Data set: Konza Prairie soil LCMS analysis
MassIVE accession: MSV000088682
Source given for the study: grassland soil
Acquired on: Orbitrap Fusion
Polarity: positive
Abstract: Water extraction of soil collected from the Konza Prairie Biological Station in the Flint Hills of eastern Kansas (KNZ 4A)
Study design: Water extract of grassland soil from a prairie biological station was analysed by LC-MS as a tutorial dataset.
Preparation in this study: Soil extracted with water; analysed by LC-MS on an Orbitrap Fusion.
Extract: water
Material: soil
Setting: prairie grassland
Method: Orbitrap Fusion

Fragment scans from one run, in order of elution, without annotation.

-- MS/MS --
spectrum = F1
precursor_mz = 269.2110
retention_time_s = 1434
mz                  relative abundance
236.992             28.3
223.030             57.1
195.131             68.6
191.053             30.3
158.913             30.3
152.927             100.0
151.970             40.4
151.070             58.2
149.045             53.8
139.096             56.0
135.067             36.3
133.073             30.2
125.121             31.6
109.026             49.6
95.031              35.4
80.997              44.9
66.883              34.3
56.906              65.0

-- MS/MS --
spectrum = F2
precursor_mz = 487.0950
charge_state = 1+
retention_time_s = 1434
mz                  relative abundance
393.098             12.7
384.889             19.8
372.142             13.6
363.023             19.5
359.164             14.6
337.270             14.9
313.194             12.8
281.116             21.4
273.016             12.8
242.994             100.0
228.210             17.2
215.020             69.1
198.002             14.8
196.859             14.4
174.915             14.1
169.142             34.0
168.133             53.4
139.978             90.1

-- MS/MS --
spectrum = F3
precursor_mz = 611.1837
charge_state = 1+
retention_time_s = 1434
mz                  relative abundance
402.316             13.0
393.971             9.3
356.072             100.0
354.900             51.0
331.269             11.0
315.059             11.3
300.243             19.9
299.250             23.9
285.985             45.5
284.999             49.9
282.129             14.9
281.030             20.1
277.059             10.2
239.883             9.3
238.856             25.1
221.898             10.5
221.071             20.1
149.152             11.2

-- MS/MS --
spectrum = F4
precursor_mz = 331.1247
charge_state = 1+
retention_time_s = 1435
mz                  relative abundance
289.050             9.1
272.003             17.6
271.072             24.2
260.040             6.0
253.967             6.6
236.020             100.0
235.020             32.8
226.025             15.4
207.927             13.1
189.969             5.7
70.919              4.4

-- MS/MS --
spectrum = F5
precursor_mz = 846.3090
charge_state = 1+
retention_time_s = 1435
mz                  relative abundance
324.988             5.5
271.138             5.2
163.077             27.7
144.857             100.0
126.990             36.7
108.944             15.9
98.896              5.0
96.920              11.1
90.868              6.3
84.980              53.8

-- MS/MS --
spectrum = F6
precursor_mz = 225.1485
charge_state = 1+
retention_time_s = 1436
mz                  relative abundance
207.100             24.4
189.113             78.7
174.019             14.7
171.121             16.5
164.951             29.2
161.038             37.6
151.032             31.4
149.007             100.0
147.058             44.6
136.995             14.4
133.099             24.0
123.032             68.8
120.998             21.1
118.992             23.9
109.002             18.1
107.039             32.2
105.038             20.3
94.979              29.3

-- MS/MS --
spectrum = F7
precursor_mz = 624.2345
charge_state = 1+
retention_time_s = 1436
mz                  relative abundance
475.877             4.2
351.898             6.4
314.989             5.3
300.892             5.7
283.857             6.4
255.006             21.7
236.978             7.7
220.929             6.8
213.145             4.8
211.068             7.1
152.953             100.0
135.007             41.9
117.075             4.2
114.966             6.4
98.858              10.2
97.109              25.4
84.898              6.3
56.960              13.5

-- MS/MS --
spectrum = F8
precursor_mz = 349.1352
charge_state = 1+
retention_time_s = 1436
mz                  relative abundance
289.019             5.3
286.181             5.1
245.052             5.8
236.015             8.6
234.965             10.0
228.992             5.2
175.075             100.0
158.000             13.8
130.089             4.5
116.016             14.4
112.121             10.5
94.944              8.4
69.976              9.6

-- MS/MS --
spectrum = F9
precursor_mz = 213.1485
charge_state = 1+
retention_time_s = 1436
mz                  relative abundance
195.062             71.2
181.027             47.4
177.095             31.5
167.045             30.7
153.009             43.0
148.980             63.8
138.994             56.6
134.994             61.7
123.037             37.5
121.061             63.2
110.967             58.3
109.022             100.0
107.005             64.1
102.881             58.6
94.999              64.6
92.978              41.1
83.036              33.2
81.044              33.0

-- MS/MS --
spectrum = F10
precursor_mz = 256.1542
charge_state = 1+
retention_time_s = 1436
mz                  relative abundance
239.020             100.0
226.006             44.4
224.107             40.5
221.067             58.2
210.118             42.8
198.118             21.5
195.811             35.0
193.144             43.1
182.002             22.5
177.893             37.8
177.114             41.2
161.002             36.2
151.015             29.8
149.081             21.7
137.016             24.5
126.032             53.4
123.126             44.2
121.070             27.5

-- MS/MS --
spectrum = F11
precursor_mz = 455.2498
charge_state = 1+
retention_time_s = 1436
mz                  relative abundance
422.927             11.8
342.110             100.0
310.027             9.6
294.251             6.3
245.038             53.5
229.193             10.0
227.076             17.0
220.124             8.7
213.040             17.8
211.237             17.4
208.980             16.5
199.131             5.7
198.034             12.4
183.134             35.0
180.841             7.7
171.028             10.0
125.993             5.8
69.954              20.8

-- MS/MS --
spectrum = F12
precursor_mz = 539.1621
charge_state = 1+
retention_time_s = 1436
mz                  relative abundance
418.047             41.6
416.051             15.5
361.769             16.6
347.833             43.1
346.981             31.9
343.907             17.1
316.137             16.8
301.999             67.7
300.996             100.0
299.977             69.9
299.024             39.3
283.899             31.3
282.978             43.9
282.094             43.7
280.089             15.7
170.182             17.9
149.941             16.3
148.826             31.0

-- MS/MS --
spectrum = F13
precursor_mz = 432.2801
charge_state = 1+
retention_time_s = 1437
mz                  relative abundance
176.978             15.1
132.906             95.1
88.963              100.0
87.001              4.8

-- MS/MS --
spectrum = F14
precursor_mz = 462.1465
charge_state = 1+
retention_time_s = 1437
mz                  relative abundance
429.102             6.6
426.132             4.7
359.694             6.2
358.858             100.0
357.988             4.2
341.046             53.2
324.920             13.2
224.969             10.1
223.067             5.1
166.961             14.8
148.973             22.9
90.899              19.1
72.973              7.1

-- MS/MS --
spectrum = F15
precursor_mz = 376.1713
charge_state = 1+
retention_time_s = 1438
mz                  relative abundance
288.110             7.7
255.053             19.7
247.040             7.1
215.040             99.0
201.087             17.2
197.038             100.0
169.213             6.7
166.975             8.1
141.048             13.4
134.023             36.3
133.164             8.0
128.971             12.8
116.036             11.7
101.883             10.1
87.947              18.1
86.024              39.9
84.096              8.3
73.936              7.0

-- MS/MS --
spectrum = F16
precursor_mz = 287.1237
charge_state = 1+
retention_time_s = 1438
mz                  relative abundance
227.011             5.2
223.085             4.3
195.944             5.6
194.979             4.8
185.101             4.0
140.033             20.6
112.045             100.0
69.952              46.6
68.981              4.7

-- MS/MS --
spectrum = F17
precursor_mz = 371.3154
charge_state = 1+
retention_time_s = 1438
mz                  relative abundance
353.004             12.8
339.237             13.1
292.970             10.1
285.015             13.0
268.154             19.1
253.092             9.4
248.090             9.9
216.991             7.0
214.866             8.9
197.243             7.8
194.212             7.5
146.954             41.6
143.003             13.5
129.013             100.0
111.040             70.1
101.029             53.3
69.986              8.4
56.949              20.4

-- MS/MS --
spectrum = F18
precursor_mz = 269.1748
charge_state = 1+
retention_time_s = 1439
mz                  relative abundance
222.965             55.6
209.040             45.3
205.084             34.6
195.052             53.0
178.979             43.6
168.987             33.4
153.026             100.0
152.144             59.1
149.012             38.9
135.051             47.0
132.953             51.4
123.033             44.8
121.021             45.2
109.092             74.4
107.107             39.1
97.086              52.3
84.982              40.6
80.955              49.9

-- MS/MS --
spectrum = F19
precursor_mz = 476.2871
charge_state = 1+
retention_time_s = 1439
mz                  relative abundance
441.227             5.5
329.793             6.7
326.919             5.8
299.023             13.3
297.324             9.0
282.180             11.1
241.941             12.3
239.035             6.4
230.968             9.7
225.051             10.7
221.023             7.1
203.031             27.6
158.926             75.9
158.108             11.3
147.028             6.3
132.972             17.1
114.986             100.0
88.991              8.9

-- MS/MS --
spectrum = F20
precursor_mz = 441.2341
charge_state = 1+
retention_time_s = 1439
mz                  relative abundance
380.013             7.9
328.205             100.0
321.033             10.1
318.079             8.1
310.014             8.0
308.124             9.2
292.838             7.3
230.992             87.0
213.038             60.1
211.094             35.6
197.234             10.2
183.105             51.3
169.050             7.8
166.973             9.4
139.967             8.0
116.052             12.2
97.976              10.7
69.901              50.3

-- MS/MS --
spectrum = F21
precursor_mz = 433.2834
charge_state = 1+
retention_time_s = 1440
mz                  relative abundance
351.180             5.8
201.055             5.3
186.986             6.1
178.146             6.9
177.017             9.9
134.040             33.3
133.025             65.4
90.035              30.3
88.967              100.0

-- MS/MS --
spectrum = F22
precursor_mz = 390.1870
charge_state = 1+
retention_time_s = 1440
mz                  relative abundance
355.082             5.1
215.109             100.0
197.009             70.3
170.079             7.0
147.917             46.1
130.109             19.3
128.979             16.6
101.976             19.5
86.014              28.5

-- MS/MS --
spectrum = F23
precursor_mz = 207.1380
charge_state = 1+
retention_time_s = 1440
mz                  relative abundance
188.995             87.7
174.880             23.9
165.055             26.2
163.069             22.0
161.124             42.5
150.938             50.1
148.971             50.4
146.964             60.9
133.027             49.2
131.040             18.7
123.009             100.0
121.029             35.1
119.022             32.5
108.982             28.2
106.973             37.4
105.063             72.4
95.060              38.6
68.913              22.5

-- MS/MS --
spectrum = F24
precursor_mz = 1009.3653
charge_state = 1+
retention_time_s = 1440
mz                  relative abundance
341.146             8.1
325.859             6.5
247.953             6.7
163.006             8.4
146.057             36.2
144.848             100.0
127.990             4.2
126.941             29.0
108.995             10.4
98.048              8.9
96.985              11.1
84.884              23.0

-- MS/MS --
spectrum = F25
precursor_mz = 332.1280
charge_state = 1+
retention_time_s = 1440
mz                  relative abundance
332.124             100.0
299.062             6.0
290.177             7.9
272.974             9.1
272.029             20.4
271.142             7.1
260.984             6.5
236.964             66.3
236.042             42.4
235.105             7.4
226.963             10.1
224.989             16.4
223.175             7.3
208.940             14.6
171.132             5.9
148.998             15.4
117.968             7.0
100.051             11.7

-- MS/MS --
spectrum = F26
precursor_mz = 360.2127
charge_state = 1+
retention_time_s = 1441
mz                  relative abundance
247.067             5.2
229.088             12.2
217.116             4.9
216.138             4.2
213.049             13.1
201.097             100.0
183.137             14.2
162.915             16.5
156.068             9.0
141.026             5.6
132.056             5.5
116.054             6.5
105.082             9.3
100.028             7.3
88.086              6.6
86.100              37.4
74.012              6.6
69.886              16.6

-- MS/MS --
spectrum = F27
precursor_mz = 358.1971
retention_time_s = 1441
mz                  relative abundance
326.015             5.3
269.131             5.3
215.989             4.9
215.045             100.0
197.055             40.0
170.071             9.5
128.945             16.4
115.957             89.2
102.014             15.2
99.999              7.6
86.003              32.3

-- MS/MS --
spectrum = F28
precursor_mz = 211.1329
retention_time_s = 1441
mz                  relative abundance
179.059             88.9
168.967             28.9
164.990             76.2
150.976             75.2
137.990             46.7
136.974             74.2
133.013             29.8
125.025             68.9
123.093             70.5
119.018             39.7
111.045             37.8
108.991             42.4
107.040             51.0
105.025             42.0
94.981              48.3
93.009              27.7
69.959              100.0
69.012              36.2

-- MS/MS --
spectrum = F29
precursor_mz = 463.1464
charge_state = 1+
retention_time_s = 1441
mz                  relative abundance
384.803             5.9
364.139             11.1
360.020             100.0
359.122             54.7
343.827             7.8
341.965             46.1
341.035             13.3
326.075             11.5
319.088             6.0
298.060             5.8
288.027             8.9
225.070             6.7
166.969             7.7
159.102             5.9
149.922             14.9
148.896             14.9
90.905              12.7
73.992              8.7

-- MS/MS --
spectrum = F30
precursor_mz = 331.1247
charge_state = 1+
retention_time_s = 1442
mz                  relative abundance
296.032             4.4
289.048             16.6
272.057             17.0
271.031             29.0
260.059             5.3
253.986             6.6
235.997             100.0
234.993             35.4
226.018             13.9
208.015             14.1
189.968             5.7
137.948             5.0
